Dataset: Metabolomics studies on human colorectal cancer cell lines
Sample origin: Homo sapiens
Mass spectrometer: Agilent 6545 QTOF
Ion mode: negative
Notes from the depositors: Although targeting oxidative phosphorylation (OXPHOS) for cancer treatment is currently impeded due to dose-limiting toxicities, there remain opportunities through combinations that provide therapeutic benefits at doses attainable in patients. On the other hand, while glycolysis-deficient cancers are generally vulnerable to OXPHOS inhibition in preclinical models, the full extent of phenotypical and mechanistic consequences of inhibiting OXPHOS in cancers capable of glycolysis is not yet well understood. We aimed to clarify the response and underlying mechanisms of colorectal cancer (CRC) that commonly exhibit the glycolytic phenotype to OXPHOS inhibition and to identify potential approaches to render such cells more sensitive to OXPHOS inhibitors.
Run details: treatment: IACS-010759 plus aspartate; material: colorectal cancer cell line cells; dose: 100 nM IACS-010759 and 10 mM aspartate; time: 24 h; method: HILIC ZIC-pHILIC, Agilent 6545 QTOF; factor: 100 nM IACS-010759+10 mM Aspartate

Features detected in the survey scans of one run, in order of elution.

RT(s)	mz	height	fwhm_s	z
130	209.009	3.9e3	28	-
130	562.897	4.6e3	5	-
130	94.005	2.7e3	42	-
130	137.035	2.5e3	7	-
131	164.001	3.0e3	5	-
131	483.402	2.8e3	9	-
132	352.098	2.8e3	5	-
133	507.590	4.1e3	7	-
133	293.195	2.3e3	7	-
134	494.992	4.2e3	16	-
134	247.461	4.1e3	5	-
134	618.068	2.3e3	6	-
135	247.456	4.3e3	4	-
135	330.117	3.9e3	9	-
135	166.054	3.9e3	14	-
135	254.014	3.8e3	9	-
136	484.064	2.6e3	7	-
136	394.975	8.2e3	33	-
136	281.003	4.1e3	7	-
136	273.996	2.4e3	16	-
137	231.005	5.5e3	26	-
137	457.064	2.8e3	9	-
139	617.065	5.1e3	12	-
139	225.003	4.6e3	11	-
139	451.102	3.7e3	16	-
139	225.021	2.9e3	11	-
140	247.453	4.3e3	5	-
140	325.205	2.6e3	17	-
141	562.897	5.0e3	8	-
141	471.966	4.5e3	12	-
141	262.993	2.2e3	17	-
141	282.060	2.5e3	7	-
142	282.044	3.2e3	11	-
143	352.097	3.7e3	6	-
143	141.924	3.1e3	69	-
144	234.988	3.9e3	11	-
145	594.989	3.1e3	7	-
145	478.063	2.5e3	5	-
145	254.018	2.4e3	9	-
146	394.998	4.7e3	15	-
146	517.062	3.2e3	9	-
147	807.990	3.1e3	732	-
147	538.088	2.6e3	9	-
147	508.557	2.4e3	3	-
147	262.990	2.4e3	8	-
147	247.460	4.6e3	5	-
148	444.995	4.2e3	9	-
148	250.999	2.7e3	13	-
149	560.899	9.6e3	5	-
149	343.053	2.4e3	28	-
150	419.101	3.1e3	9	-
150	217.000	2.5e3	37	-
151	247.454	4.2e3	4	-
151	311.188	3.2e3	27	-
151	498.977	2.9e3	29	-
153	250.976	3.3e3	66	-
153	188.939	2.6e3	47	-
153	517.069	2.7e3	26	-
154	87.018	4.7e3	54	-
154	544.991	3.4e3	8	-
154	828.989	2.9e3	75	-
155	471.966	4.6e3	9	-
155	166.070	2.4e3	47	-
155	603.986	2.4e3	14	-
156	433.091	3.8e3	10	-
156	234.988	3.5e3	79	-
157	164.984	7.9e3	54	-
157	517.061	2.7e3	8	-
158	87.007	8.2e3	48	-
158	451.078	3.2e3	30	-
158	164.002	2.8e3	44	-
159	416.111	6.5e3	15	-
159	132.923	3.1e3	60	-
160	163.987	4.3e3	48	-
160	166.054	4.1e3	47	-
161	131.027	6.9e3	50	-
161	494.994	4.6e3	15	-
162	331.000	3.2e3	8	-
164	394.999	4.1e3	4	-
164	498.976	2.9e3	3	-
165	218.014	4.3e3	47	-
165	251.033	3.6e3	5	-
165	105.017	3.2e3	43	-
167	436.109	5.8e3	5	-
168	471.942	9.4e3	57	-
169	130.031	4.9e3	51	-
169	164.999	3.7e3	11	-
170	130.017	9.5e3	49	-
170	498.952	6.4e3	51	-
170	498.978	3.4e3	16	-
170	111.001	3.3e3	31	-
171	508.060	2.4e3	18	-
172	174.024	3.2e3	43	-
172	208.990	4.6e3	59	-
173	175.020	3.5e3	44	-
173	616.089	2.7e3	5	-
174	247.460	4.4e3	7	-
174	634.101	2.8e3	7	-
174	207.994	3.4e3	57	-
174	469.944	2.5e3	66	-
